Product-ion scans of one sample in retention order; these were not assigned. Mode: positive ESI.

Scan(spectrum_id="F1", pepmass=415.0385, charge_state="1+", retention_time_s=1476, msms={103.066: 4, 133.061: 3, 175.184: 3, 177.154: 3, 209.050: 3, 233.232: 2, 251.214: 2, 255.173: 2, 267.255: 8, 282.885: 3, 289.204: 2, 296.175: 2, 311.330: 3, 315.193: 3, 326.978: 100, 327.883: 4, 333.174: 3, 337.289: 5, 341.417: 5, 345.032: 5, 352.283: 6, 354.255: 11, 355.356: 14, 357.287: 6, 368.364: 3, 369.261: 12, 370.310: 14, 371.447: 3, 373.088: 2, 376.902: 2, 379.327: 4, 383.311: 3, 397.013: 31, 398.376: 3, 399.236: 10, 406.868: 2})

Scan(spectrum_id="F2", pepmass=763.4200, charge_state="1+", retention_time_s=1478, msms={184.031: 14, 184.989: 4, 207.086: 5, 327.185: 3, 410.218: 3, 479.401: 3, 494.262: 4, 505.203: 3, 506.015: 6, 578.440: 100, 579.077: 3, 605.434: 5, 606.468: 4, 620.597: 4, 622.435: 4, 631.659: 5, 633.483: 3, 642.292: 3, 644.485: 3, 647.514: 3, 653.522: 5, 662.348: 8, 663.497: 6, 665.599: 5, 698.236: 3, 700.499: 46, 703.479: 10, 704.574: 9, 717.580: 15, 718.517: 51, 727.276: 7, 729.285: 3, 744.791: 7, 745.601: 24, 746.723: 5, 747.506: 3})

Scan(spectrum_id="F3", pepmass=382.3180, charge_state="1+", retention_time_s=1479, msms={103.058: 100, 136.080: 2, 171.982: 1, 175.103: 54, 175.815: 3, 190.245: 1, 206.204: 1, 209.152: 1, 234.204: 1, 237.121: 1, 265.296: 2, 277.310: 2, 307.267: 1, 310.283: 2, 319.263: 4, 322.079: 7, 322.988: 2, 324.183: 7, 327.207: 1, 336.656: 4, 337.336: 26, 341.210: 2, 346.345: 6, 347.282: 2, 350.379: 1, 352.254: 2, 354.414: 2, 364.353: 46, 365.310: 13, 373.881: 3})

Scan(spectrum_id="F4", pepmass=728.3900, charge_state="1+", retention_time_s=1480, msms={184.045: 2, 369.213: 9, 370.182: 10, 371.177: 13, 390.328: 4, 447.843: 2, 449.183: 3, 515.298: 2, 535.308: 2, 543.466: 3, 545.510: 3, 546.392: 3, 587.583: 2, 597.352: 2, 599.414: 2, 608.660: 4, 629.415: 2, 630.596: 27, 641.462: 2, 647.452: 4, 652.307: 3, 653.456: 4, 654.424: 39, 655.365: 100, 656.206: 4, 665.497: 2, 668.406: 2, 669.453: 15, 670.350: 56, 671.287: 2, 672.381: 4, 683.572: 5, 685.495: 2, 692.504: 2, 710.353: 10, 711.534: 3})

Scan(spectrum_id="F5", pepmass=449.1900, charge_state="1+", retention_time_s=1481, msms={95.086: 1, 97.005: 9, 98.984: 2, 102.855: 1, 117.010: 100, 128.912: 1, 136.861: 1, 147.020: 47, 147.116: 2, 149.036: 14, 159.020: 6, 159.908: 1, 165.030: 29, 171.100: 1, 179.046: 12, 197.056: 9, 210.990: 4, 211.050: 4, 213.007: 13, 215.081: 4, 219.127: 1, 221.809: 1, 229.002: 3, 243.017: 78, 294.314: 23, 295.319: 9, 305.030: 2, 323.174: 4, 331.083: 2, 345.410: 1, 353.186: 7, 361.095: 14, 371.120: 1, 371.198: 3, 387.146: 4, 417.158: 13})

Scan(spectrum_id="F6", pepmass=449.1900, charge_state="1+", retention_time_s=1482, msms={117.128: 1, 147.012: 8, 151.166: 1, 164.989: 3, 197.083: 1, 213.065: 1, 243.033: 100, 294.249: 3, 295.363: 2, 313.335: 1, 371.327: 1, 386.240: 1, 389.365: 2, 391.295: 1, 393.209: 3, 404.323: 2, 417.186: 27, 430.441: 1, 431.358: 11, 432.361: 2, 433.227: 2})

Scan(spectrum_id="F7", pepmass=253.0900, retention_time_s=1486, msms={111.080: 2, 135.069: 6, 137.090: 4, 139.119: 2, 147.041: 2, 151.104: 6, 153.137: 4, 161.177: 1, 165.158: 5, 171.197: 2, 175.148: 5, 179.138: 3, 183.140: 4, 193.095: 12, 195.039: 27, 195.961: 2, 197.208: 12, 207.202: 7, 209.050: 8, 210.266: 4, 210.998: 52, 212.171: 1, 217.170: 24, 221.169: 1, 225.111: 7, 235.161: 100, 236.239: 4})

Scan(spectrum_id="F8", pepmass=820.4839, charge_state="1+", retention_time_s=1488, msms={184.006: 14, 355.239: 8, 385.278: 8, 509.435: 8, 549.851: 9, 617.719: 10, 633.669: 10, 635.478: 87, 643.608: 7, 660.985: 7, 678.659: 8, 679.741: 14, 697.551: 8, 704.360: 8, 713.922: 7, 715.623: 9, 722.587: 12, 732.545: 8, 733.605: 11, 735.177: 7, 752.593: 8, 757.430: 14, 759.663: 13, 760.479: 7, 761.370: 9, 762.504: 12, 763.537: 9, 770.636: 8, 773.580: 80, 774.906: 8, 775.639: 8, 784.645: 11, 789.497: 96, 801.600: 8, 802.634: 100, 803.535: 17})

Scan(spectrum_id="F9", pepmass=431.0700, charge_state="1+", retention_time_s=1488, msms={98.984: 100, 149.044: 13, 150.043: 2, 151.041: 4, 161.967: 3, 167.054: 3, 208.952: 5, 210.949: 3, 311.293: 56, 312.296: 12, 326.982: 4, 341.016: 1, 342.019: 2, 343.014: 9, 345.000: 1, 359.026: 3, 360.028: 3, 361.024: 16})

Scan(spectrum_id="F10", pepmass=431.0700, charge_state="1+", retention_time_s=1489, msms={99.072: 2, 208.931: 9, 210.927: 5, 223.063: 2, 237.075: 23, 244.112: 3, 255.060: 2, 274.254: 2, 279.148: 2, 293.305: 2, 311.294: 76, 312.232: 14, 318.885: 46, 319.979: 3, 320.873: 87, 321.916: 4, 325.319: 3, 328.206: 2, 331.326: 2, 340.933: 18, 342.044: 11, 342.982: 100, 350.133: 2, 357.380: 2, 361.117: 4, 367.181: 4, 368.209: 5, 371.282: 4, 372.306: 2, 375.188: 2, 385.044: 6, 386.218: 5, 395.144: 3, 413.164: 20, 414.975: 68, 415.897: 3})

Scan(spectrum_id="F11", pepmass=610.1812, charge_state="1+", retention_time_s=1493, msms={100.112: 1, 147.065: 1, 149.044: 21, 167.055: 6, 184.072: 8, 221.083: 34, 225.041: 2, 239.093: 17, 266.997: 5, 268.976: 2, 281.050: 18, 283.025: 1, 285.008: 43, 299.060: 24, 311.292: 1, 326.962: 2, 339.037: 2, 344.975: 8, 355.068: 100, 373.076: 2, 400.983: 13, 415.035: 11, 418.993: 8, 425.323: 2, 489.056: 1})

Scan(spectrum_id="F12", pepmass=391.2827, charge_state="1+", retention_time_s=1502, msms={71.089: 11, 113.050: 30, 148.953: 100, 166.969: 20, 251.175: 1, 261.034: 25, 279.073: 100, 331.081: 2, 333.135: 1, 346.311: 1, 355.348: 1, 373.237: 9, 374.145: 2})

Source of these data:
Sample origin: Mus musculus
Acquired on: LTQ Orbitrap Velos
Study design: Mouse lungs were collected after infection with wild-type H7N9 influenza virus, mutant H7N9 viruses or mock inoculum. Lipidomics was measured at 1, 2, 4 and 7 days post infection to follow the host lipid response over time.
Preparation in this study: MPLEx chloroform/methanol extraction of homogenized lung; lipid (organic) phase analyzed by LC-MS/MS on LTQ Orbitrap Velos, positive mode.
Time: 1 days
Material: lung
Method: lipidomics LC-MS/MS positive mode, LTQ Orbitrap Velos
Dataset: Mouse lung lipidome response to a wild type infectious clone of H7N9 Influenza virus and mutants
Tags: omics, lipidomics, H7N9
